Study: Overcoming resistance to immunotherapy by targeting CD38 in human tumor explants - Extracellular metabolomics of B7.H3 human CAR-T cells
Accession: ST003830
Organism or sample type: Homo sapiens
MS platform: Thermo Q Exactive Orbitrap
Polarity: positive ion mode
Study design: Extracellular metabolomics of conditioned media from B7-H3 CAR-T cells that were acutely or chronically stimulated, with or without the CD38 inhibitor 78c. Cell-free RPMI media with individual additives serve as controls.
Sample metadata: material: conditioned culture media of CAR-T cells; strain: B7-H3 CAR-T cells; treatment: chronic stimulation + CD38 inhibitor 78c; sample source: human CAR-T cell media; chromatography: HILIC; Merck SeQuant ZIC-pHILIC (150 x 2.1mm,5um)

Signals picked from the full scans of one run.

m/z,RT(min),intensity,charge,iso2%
495.076,9.13,1.2e6,-,-
208.082,9.13,1.0e6,-,-
345.057,9.13,9.0e5,-,-
301.074,9.13,8.0e5,-,-
335.013,9.13,7.4e5,-,-
675.138,9.13,6.9e5,-,-
155.045,9.13,6.8e5,-,-
247.093,9.13,6.6e5,-,-
323.000,9.13,5.9e5,-,-
469.080,9.13,5.7e5,-,-
382.152,9.13,5.2e5,-,-
418.194,9.13,5.0e5,-,-
189.087,9.13,4.8e5,-,-
173.056,9.13,4.7e5,-,-
149.023,9.13,4.7e5,-,-
222.097,9.13,4.6e5,-,-
119.045,9.13,4.3e5,-,-
217.082,9.13,4.3e5,-,-
184.046,9.13,4.1e5,-,-
191.067,9.13,3.8e5,-,-
566.210,9.13,3.6e5,-,-
238.092,9.13,3.5e5,-,-
88.039,9.13,3.3e5,-,-
302.071,9.15,2.7e6,-,-
145.050,9.15,1.8e6,-,-
323.095,9.15,1.6e6,-,-
166.071,9.15,7.3e5,-,-
367.150,9.15,6.7e5,-,-
494.080,9.15,6.6e5,-,-
487.090,9.15,4.8e5,-,-
283.042,9.15,4.7e5,-,-
389.167,9.15,4.4e5,-,-
683.125,9.15,3.6e5,-,-
175.119,9.17,8.5e5,-,-
170.081,9.17,8.0e5,-,-
950.711,9.17,5.8e5,-,-
555.223,9.17,5.2e5,-,-
449.061,9.17,4.7e5,-,-
192.087,9.17,3.4e5,-,-
170.058,9.19,8.7e5,-,-
165.051,9.19,7.7e5,-,-
286.151,9.19,7.5e5,-,-
345.077,9.19,6.9e5,-,-
186.088,9.19,6.0e5,-,-
335.106,9.19,5.7e5,-,-
595.125,9.19,4.9e5,-,-
580.155,9.19,4.2e5,-,-
515.189,9.21,1.5e6,-,-
356.112,9.21,8.0e5,-,-
220.108,9.21,5.4e5,-,-
228.196,9.21,3.5e5,-,-
357.108,9.23,3.5e6,1,-
130.042,9.23,2.5e6,-,-
302.134,9.23,1.9e6,-,-
189.124,9.23,7.2e5,-,-
107.060,9.23,3.9e5,-,-
152.032,9.25,3.3e6,-,-
191.040,9.25,2.4e6,-,-
337.109,9.25,6.5e5,-,-
128.082,9.25,4.8e5,-,-
158.154,9.25,3.8e5,-,-
127.087,9.25,3.6e5,-,-
315.115,9.27,1.0e6,-,-
160.108,9.27,9.9e5,-,-
85.052,9.29,7.1e5,-,-
210.072,9.29,6.6e5,-,-
461.184,9.31,6.2e5,-,-
287.110,9.31,5.9e5,-,-
230.115,9.31,5.0e5,-,-
75.031,9.31,4.1e5,-,-
91.736,9.31,3.2e5,-,-
140.071,9.33,2.0e6,-,-
112.076,9.33,8.2e5,-,-
147.028,9.34,3.6e6,-,-
130.010,9.34,3.3e6,-,-
173.092,9.34,1.3e6,-,-
317.095,9.34,1.2e6,-,-
358.164,9.34,1.1e6,-,-
112.039,9.34,1.1e6,-,-
950.596,9.34,8.4e5,-,-
139.086,9.34,6.0e5,-,-
225.054,9.34,4.1e5,-,-
190.119,9.36,3.7e6,-,-
277.103,9.36,1.5e6,-,-
130.068,9.36,1.4e6,-,-
157.097,9.36,1.4e6,-,-
293.145,9.36,1.2e6,-,-
110.060,9.36,1.2e6,-,-
130.064,9.36,1.1e6,-,-
315.127,9.36,6.6e5,-,-
147.030,9.38,2.5e6,-,-
130.012,9.38,2.4e6,-,-
147.088,9.38,1.5e6,-,-
130.060,9.38,1.3e6,-,-
269.062,9.38,1.0e6,-,-
169.986,9.38,4.8e5,-,-
295.114,9.40,2.9e6,1,-
259.093,9.40,1.0e6,-,-
232.082,9.40,6.0e5,-,-
149.077,9.40,4.7e5,-,-
